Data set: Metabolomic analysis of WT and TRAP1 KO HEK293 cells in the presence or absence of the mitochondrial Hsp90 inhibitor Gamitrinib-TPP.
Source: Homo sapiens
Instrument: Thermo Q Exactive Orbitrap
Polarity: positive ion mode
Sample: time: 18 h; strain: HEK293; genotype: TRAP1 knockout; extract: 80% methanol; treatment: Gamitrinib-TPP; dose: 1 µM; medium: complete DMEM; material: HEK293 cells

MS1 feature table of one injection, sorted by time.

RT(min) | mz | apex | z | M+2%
11.84 | 304.016 | 1.9e4 | - | -
11.84 | 115.075 | 1.8e4 | - | -
11.86 | 347.043 | 1.3e5 | - | -
11.86 | 369.025 | 7.0e4 | - | -
11.86 | 124.039 | 4.0e4 | - | -
11.86 | 185.032 | 3.2e4 | - | -
11.86 | 198.168 | 2.9e4 | - | -
11.86 | 75.055 | 2.9e4 | - | -
11.86 | 167.082 | 2.8e4 | - | -
11.86 | 182.032 | 2.4e4 | - | -
11.86 | 157.134 | 2.2e4 | - | -
11.86 | 102.066 | 2.1e4 | - | -
11.86 | 318.048 | 1.9e4 | - | -
11.86 | 256.175 | 1.7e4 | - | -
11.88 | 361.074 | 9.6e4 | - | -
11.88 | 304.114 | 3.5e4 | - | -
11.88 | 175.071 | 3.0e4 | - | -
11.88 | 239.149 | 2.0e4 | - | -
11.88 | 203.183 | 1.8e4 | - | -
11.88 | 127.112 | 1.7e4 | - | -
11.88 | 489.114 | 1.7e4 | - | -
11.88 | 115.050 | 1.7e4 | - | -
11.88 | 363.017 | 1.6e4 | - | -
11.90 | 768.122 | 7.1e4 | 1 | -
11.90 | 347.167 | 3.4e4 | - | -
11.90 | 299.085 | 2.8e4 | - | -
11.90 | 133.105 | 2.7e4 | - | -
11.90 | 319.045 | 2.2e4 | - | -
11.90 | 277.103 | 2.0e4 | - | -
11.90 | 331.045 | 2.0e4 | - | -
11.90 | 191.040 | 1.8e4 | - | -
11.90 | 164.143 | 1.8e4 | - | -
11.90 | 153.102 | 1.6e4 | - | -
11.90 | 136.022 | 1.4e4 | - | -
11.92 | 88.039 | 1.8e5 | - | -
11.92 | 193.983 | 9.3e4 | - | -
11.92 | 326.095 | 6.5e4 | - | -
11.92 | 116.034 | 6.3e4 | - | -
11.92 | 157.061 | 5.5e4 | - | -
11.92 | 394.104 | 2.9e4 | - | -
